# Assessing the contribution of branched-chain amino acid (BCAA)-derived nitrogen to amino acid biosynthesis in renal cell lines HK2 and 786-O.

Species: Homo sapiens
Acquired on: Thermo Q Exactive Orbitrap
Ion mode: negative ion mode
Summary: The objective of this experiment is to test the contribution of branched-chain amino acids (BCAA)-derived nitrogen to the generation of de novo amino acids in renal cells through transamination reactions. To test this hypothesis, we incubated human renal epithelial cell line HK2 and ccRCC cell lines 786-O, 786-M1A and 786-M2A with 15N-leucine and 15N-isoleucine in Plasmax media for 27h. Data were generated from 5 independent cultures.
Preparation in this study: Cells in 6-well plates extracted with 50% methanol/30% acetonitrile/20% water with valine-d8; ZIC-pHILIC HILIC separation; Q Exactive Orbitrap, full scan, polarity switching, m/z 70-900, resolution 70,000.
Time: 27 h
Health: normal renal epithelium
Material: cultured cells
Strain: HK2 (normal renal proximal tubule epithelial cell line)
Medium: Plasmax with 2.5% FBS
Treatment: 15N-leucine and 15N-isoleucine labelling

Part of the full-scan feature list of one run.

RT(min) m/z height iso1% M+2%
10.62 146.027 1.1e6 - -
10.62 100.985 1.0e6 - -
10.64 147.048 1.6e7 2 3
10.64 168.027 5.7e6 6 -
10.64 129.032 5.2e6 7 -
10.64 148.045 3.9e6 2 -
10.64 315.080 2.7e6 - -
10.64 146.039 2.2e6 - -
10.64 146.041 2.0e6 - -
10.64 169.024 1.2e6 - -
10.64 121.029 9.8e5 - -
10.66 91.022 1.2e6 - -
10.66 87.045 1.1e6 - -
10.66 316.076 1.1e6 17 -
10.72 662.100 8.8e6 37 9
10.72 540.052 3.1e6 23 6
10.72 261.072 1.8e6 11 -
10.72 146.053 9.8e5 - -
10.74 101.060 1.4e6 - -
10.74 100.985 1.4e6 - -
10.74 87.045 1.1e6 - -
10.76 214.048 2.6e7 5 1
10.76 90.971 8.8e5 - -
10.81 133.027 1.6e6 - -
10.81 115.076 1.5e6 - -
10.81 87.045 1.2e6 - -
10.83 91.022 1.2e6 - -
10.85 88.040 1.8e6 - -
10.85 114.019 1.4e6 - -
10.85 133.033 1.2e6 - -
10.85 131.047 1.1e6 - -
10.87 174.040 1.8e8 - -
10.87 175.037 3.3e7 - -
10.87 93.034 2.2e6 - -
10.87 154.012 1.4e6 - -
10.91 115.003 1.5e6 - -
10.93 174.040 2.1e8 6 1
10.93 175.037 3.7e7 7 1
10.93 130.050 7.9e6 5 2
10.93 114.019 2.0e6 5 -
10.96 132.030 5.2e7 4 1
10.96 133.027 1.1e7 5 1
10.96 88.040 2.8e6 5 -
10.96 154.012 2.0e6 5 13
10.96 287.049 1.6e6 7 -
10.96 131.047 1.3e6 4 -
10.96 131.082 1.3e6 6 -
10.98 115.003 1.8e6 6 -
10.98 100.985 1.6e6 - -
10.98 87.045 1.1e6 - -
10.98 156.030 9.2e5 12 -
10.98 174.046 8.6e5 - -
11.00 174.087 1.7e6 - -
11.06 96.969 9.9e5 - -
11.06 121.029 9.2e5 - -
11.08 101.060 1.4e6 - -
11.08 91.022 1.3e6 - -
11.08 87.045 1.1e6 - -
11.10 146.045 1.0e7 6 -
11.10 147.042 2.3e6 - -
11.15 94.980 9.4e6 - -
11.15 115.076 1.5e6 - -
11.17 100.985 1.8e6 - -
11.23 94.980 9.8e6 - -
11.23 88.040 1.1e6 - -
11.25 100.985 1.8e6 - -
11.25 102.056 9.4e5 - -
11.27 182.058 2.7e6 5 -
11.29 244.058 4.1e6 7 2
11.32 94.980 1.0e7 - -
11.32 91.022 1.2e6 - -
11.34 93.034 2.1e6 - -
11.36 117.019 2.8e6 5 -
11.36 154.947 1.5e6 - -
11.38 172.957 7.6e6 - -
11.38 129.019 1.1e6 6 -
11.38 232.924 1.0e6 - -
11.38 171.006 9.1e5 - -
11.40 101.024 1.2e6 - -
11.42 94.980 8.8e6 - -
11.42 147.029 7.1e6 5 1
11.44 87.045 1.1e6 - -
11.50 117.019 9.5e5 - -
11.52 100.985 1.8e6 - -
11.52 91.022 1.1e6 - -
11.55 179.055 3.8e7 6 1
11.55 359.119 2.4e6 14 3
11.55 161.045 1.5e6 7 -
11.55 154.947 1.1e6 - -
11.55 242.051 1.0e6 7 -
11.57 215.032 1.0e6 6 32
11.57 123.902 9.7e5 - -
11.59 145.014 1.4e7 6 -
11.59 168.990 1.2e6 5 -
11.61 96.969 4.1e6 - -
11.61 101.024 3.9e6 5 -
11.63 91.022 1.2e6 - -
11.63 87.045 1.1e6 - -
11.63 302.533 9.6e5 23 -
11.65 606.073 1.4e7 28 7
11.65 246.967 1.4e6 - -
11.65 324.944 1.0e6 9 7
11.67 210.028 1.9e7 5 1
11.67 232.009 2.0e6 4 -
11.67 78.959 1.7e6 - -
11.67 191.019 1.2e6 6 4
11.67 421.063 9.9e5 9 -
11.69 192.017 1.4e6 3 -
11.71 165.019 9.2e5 9 -
11.73 146.045 2.1e6 - -
11.73 100.985 1.7e6 - -
11.77 194.905 5.1e6 - -
11.80 172.957 9.1e6 - -
11.80 154.947 1.8e6 - -
11.80 232.924 1.6e6 - -
11.80 173.957 8.9e5 - -
11.88 116.928 2.2e6 - -
11.88 100.985 1.9e6 - -
11.88 272.882 1.0e6 - -
11.90 333.058 9.6e6 10 2
11.94 133.014 1.7e8 - -
11.96 90.971 1.5e6 - -
11.96 101.060 1.3e6 - -
11.98 140.011 2.8e6 - -
11.98 133.008 1.4e6 - -
11.98 133.019 1.4e6 - -
11.98 133.029 9.5e5 - -
12.00 89.024 1.1e6 4 109
12.03 133.014 2.0e8 5 1
12.03 115.003 1.6e7 4 1
12.05 96.969 7.8e6 - -
12.07 140.011 3.7e6 2 -
12.07 275.021 1.1e6 11 -
12.09 115.076 1.5e6 - -
12.11 135.018 1.2e6 - -
12.11 87.045 1.1e6 - -
12.13 78.959 4.8e6 - -
12.13 221.059 1.4e6 7 5
12.13 230.990 1.3e6 7 -
12.15 96.969 6.3e7 - -
12.15 178.883 1.1e6 - -
12.21 158.925 1.1e6 - -
12.28 314.904 1.5e6 - -
12.28 118.951 1.3e6 - -
12.28 314.879 9.2e5 - -
12.30 96.969 1.0e8 - -
12.30 194.946 5.6e7 - -
12.30 176.935 2.8e7 - -
12.30 292.922 1.4e7 - -
12.30 254.912 4.3e6 - -
12.30 216.928 2.8e6 - -
12.30 334.879 1.8e6 6 5
12.30 512.821 1.7e6 7 -
12.30 412.881 1.3e6 - -
12.30 445.052 1.2e6 12 -
12.30 98.973 1.0e6 - -
12.30 196.950 9.7e5 - -
12.32 390.899 1.6e6 - -
12.32 414.845 1.5e6 7 -
12.36 96.969 1.0e8 - -
12.36 78.959 7.6e6 - -
12.36 174.946 4.7e6 - -
12.36 236.902 1.0e6 - -
12.38 115.076 1.4e6 - -
12.38 426.021 1.3e6 - -
12.38 91.022 1.2e6 - -
12.40 168.990 1.6e6 2 -
12.42 87.045 1.1e6 - -
12.44 157.123 1.1e6 - -
12.46 565.046 1.0e7 24 7
12.50 96.960 1.2e7 - -
12.53 96.969 8.0e7 - -
12.59 96.960 1.4e7 - -
12.59 101.061 1.2e6 - -
12.59 87.045 1.1e6 - -
12.61 115.076 1.4e6 - -
12.67 118.951 8.9e5 - -
12.69 93.034 2.0e6 - -
12.71 194.936 4.0e6 - -
12.73 96.960 1.6e7 - -
12.76 78.959 3.8e6 - -
12.76 101.060 1.4e6 - -
12.78 96.969 4.4e7 - -
12.78 96.960 1.6e7 - -
12.78 115.076 1.6e6 - -
12.84 100.985 1.7e6 - -
12.86 303.082 9.6e6 8 2
12.86 401.059 4.4e6 - -
12.86 304.079 2.2e6 10 -
12.86 285.072 1.4e6 10 -
12.86 401.049 1.4e6 - -
12.86 402.056 1.1e6 12 -
12.90 196.894 1.7e7 - -
12.90 178.883 2.0e6 - -
12.92 197.894 1.9e6 - -
12.92 100.985 1.7e6 - -
12.94 91.022 1.2e6 - -
12.99 100.985 1.8e6 - -
12.99 101.060 1.3e6 - -
13.03 184.985 2.1e6 3 1
13.09 115.076 1.4e6 - -
13.16 96.960 1.4e7 - -
13.16 129.019 1.6e6 7 -
13.18 96.969 2.1e7 - -
13.18 173.008 4.1e6 7 1
13.18 91.022 1.2e6 - -
13.20 87.045 1.0e6 - -
13.24 166.974 1.6e6 4 -
13.30 505.987 4.3e6 23 -
13.30 101.060 1.3e6 - -
13.33 274.871 1.3e6 - -
13.33 133.014 1.2e6 - -
13.39 96.969 1.6e7 - -
13.39 96.960 2.8e6 - -
13.41 100.985 1.8e6 2 -
13.41 101.060 1.3e6 - -
13.41 133.014 1.2e6 - -
13.54 93.034 2.0e6 - -
13.56 100.985 1.9e6 - -
13.56 91.022 1.2e6 - -
13.58 111.008 3.0e6 6 -
13.60 191.019 5.8e7 7 1
13.60 101.060 1.3e6 - -
13.60 87.045 1.1e6 - -
13.62 78.959 9.8e5 - -
13.64 96.969 1.2e7 - -
13.66 101.060 1.3e6 - -
13.66 191.015 8.6e5 - -
13.73 133.014 1.0e6 - -
13.77 91.022 1.2e6 - -
13.77 157.123 9.6e5 - -
13.79 100.985 1.9e6 - -
13.79 116.928 1.2e6 - -
13.79 87.045 1.0e6 - -
13.81 143.107 9.2e5 - -
13.89 153.066 1.8e6 8 -
13.92 101.060 1.3e6 - -
13.92 133.014 1.0e6 - -
13.94 482.960 1.1e6 19 -
14.02 87.045 1.0e6 - -
14.04 94.980 5.5e6 - -
14.04 100.985 2.0e6 - -
14.04 157.123 9.2e5 - -
14.06 96.969 7.9e6 - -
14.08 172.957 1.3e6 - -
14.17 94.980 5.2e6 - -
14.19 172.957 1.6e6 - -
14.23 90.971 2.1e6 - -
14.27 94.980 5.4e6 - -
14.32 91.022 1.2e6 - -
14.41 87.045 1.0e6 - -
14.43 115.076 1.4e6 - -
14.45 157.123 9.6e5 - -
14.53 90.971 2.1e6 - -
14.62 90.971 2.3e6 - -
14.64 94.980 5.8e6 - -
14.64 116.928 2.8e6 - -
14.64 91.022 1.2e6 - -
14.67 194.905 8.2e6 - -
14.67 272.882 1.5e6 - -
14.69 320.061 7.8e6 8 2
14.69 302.051 1.6e6 9 -
14.69 157.123 9.6e5 - -
14.69 321.058 9.0e5 - -
14.71 94.980 5.5e6 - -
14.71 195.905 1.3e6 9 4
14.84 101.060 1.2e6 - -
15.04 94.980 5.8e6 - -
15.10 143.107 9.2e5 - -
15.28 172.957 2.7e6 - -
15.30 101.060 1.2e6 - -
15.32 90.971 2.4e6 - -
15.34 157.123 9.2e5 - -
15.52 100.985 2.1e6 - -
15.52 143.107 8.8e5 - -
15.54 94.980 5.1e6 - -
15.58 90.971 2.6e6 - -
15.60 116.928 2.2e6 - -
15.62 101.060 1.2e6 - -
15.84 90.971 2.7e6 - -
15.93 143.107 9.0e5 - -
15.93 157.123 8.9e5 - -
15.95 101.060 1.2e6 - -
16.10 94.980 5.5e6 - -
16.27 94.980 5.4e6 - -
16.27 101.060 1.2e6 - -
16.27 157.123 9.2e5 - -
16.53 101.060 1.2e6 - -
16.59 100.985 2.9e6 - -
16.77 94.980 5.7e6 - -
16.79 90.971 3.0e6 - -
16.81 100.985 3.3e6 - -
16.85 101.060 1.2e6 - -
16.87 94.980 5.7e6 - -
16.94 90.971 3.0e6 - -
16.96 100.985 3.7e6 - -
16.98 157.123 8.6e5 - -
17.02 94.980 5.4e6 0 1
17.09 90.971 3.1e6 - -
17.13 100.985 4.1e6 - -
17.19 157.123 8.9e5 - -
17.26 100.985 9.9e6 - -
17.28 91.022 1.2e6 - -
17.32 140.978 7.2e6 - -
17.32 156.942 2.0e6 - -
17.32 96.988 1.5e6 - -
17.32 101.060 1.2e6 - -
17.36 162.959 8.2e7 - -
17.39 222.914 1.3e6 - -
17.39 262.906 1.0e6 - -
17.41 328.878 1.0e6 - -
17.45 182.988 1.2e6 - -
17.47 100.985 6.5e7 - -
17.47 80.011 6.1e6 2 -
17.47 256.926 2.8e6 - -
17.47 368.382 2.5e6 60 -
17.47 468.854 1.1e6 - -
17.47 295.404 9.0e5 - -
17.47 162.966 9.0e5 - -
17.49 140.978 1.6e7 - -
17.49 718.759 8.2e6 9 -
17.49 171.960 6.1e6 - -
17.49 277.924 6.0e6 - -
17.49 665.777 5.7e6 10 -
17.49 343.895 4.0e6 - -
17.49 652.787 3.4e6 11 62
17.49 579.808 2.8e6 13 -
17.49 246.941 2.7e6 - -
17.49 270.941 2.5e6 - -
17.49 296.918 2.3e6 - -
17.49 204.970 2.2e6 - -
17.49 738.755 1.8e6 16 -
17.49 310.934 1.8e6 - -
17.49 449.859 1.7e6 - -
17.49 416.898 1.6e6 - -
17.49 237.931 1.3e6 - -
17.49 489.852 1.1e6 - -
17.49 601.804 1.1e6 - -
17.49 613.296 9.0e5 - -
17.49 560.315 8.6e5 65 -
17.51 228.931 1.4e8 2 -
17.51 400.866 1.1e8 5 2
17.51 334.895 9.7e7 4 2
17.51 294.902 7.7e7 4 2
17.51 188.938 6.3e7 2 1
17.51 184.967 4.2e7 3 2
17.51 166.957 4.0e7 - -
17.51 122.967 3.9e7 - -
17.51 440.859 3.7e7 5 3
17.51 347.885 3.2e7 5 -
17.51 268.923 3.2e7 3 2
17.51 612.795 2.7e7 10 4
17.51 506.830 2.5e7 6 3
17.51 312.913 2.4e7 4 -
17.51 546.823 1.3e7 7 5
17.51 559.812 6.6e6 9 -
17.51 202.952 4.5e6 - -
17.51 96.988 4.3e6 - -
17.51 632.790 3.9e6 10 -
17.51 685.772 3.4e6 12 -
17.51 314.899 2.8e6 - -
17.51 453.849 2.7e6 - -
17.51 356.903 2.6e6 11 -
17.51 362.890 2.0e6 - -
17.51 376.905 1.7e6 - -
17.51 124.001 1.3e6 - -
17.51 696.777 9.0e5 - -
17.53 162.959 1.3e8 1 1
17.53 100.985 7.1e7 1 1
17.53 367.881 2.9e7 - -
17.53 206.949 2.6e7 - -
17.53 144.975 2.1e7 3 1
17.53 272.921 1.5e7 4 2
17.53 484.849 9.0e6 8 5
17.53 378.885 4.0e6 4 -
17.53 348.386 3.2e6 48 -
17.53 190.954 3.0e6 - -
17.53 401.368 2.7e6 - -
17.53 590.813 2.2e6 4 -
17.53 389.876 2.0e6 - -
17.53 402.883 1.7e6 - -
17.53 526.825 1.1e6 - -
17.53 482.870 1.0e6 - -
17.53 666.279 8.9e5 63 -
17.56 145.983 1.5e6 - -
17.56 693.758 1.1e6 - -
17.56 168.972 1.0e6 - -
17.58 80.011 6.3e6 - -
17.58 230.935 2.0e6 - -
17.58 673.764 1.2e6 - -
17.58 228.921 9.6e5 - -
17.58 726.746 9.3e5 12 -
17.60 567.800 1.4e6 21 -
17.60 640.778 1.1e6 13 -
17.60 167.960 9.2e5 - -
17.62 408.854 6.7e6 12 -
17.62 620.782 1.4e6 21 -
17.62 461.836 1.1e6 - -
17.62 84.990 9.1e5 - -
17.64 355.872 5.8e6 10 -
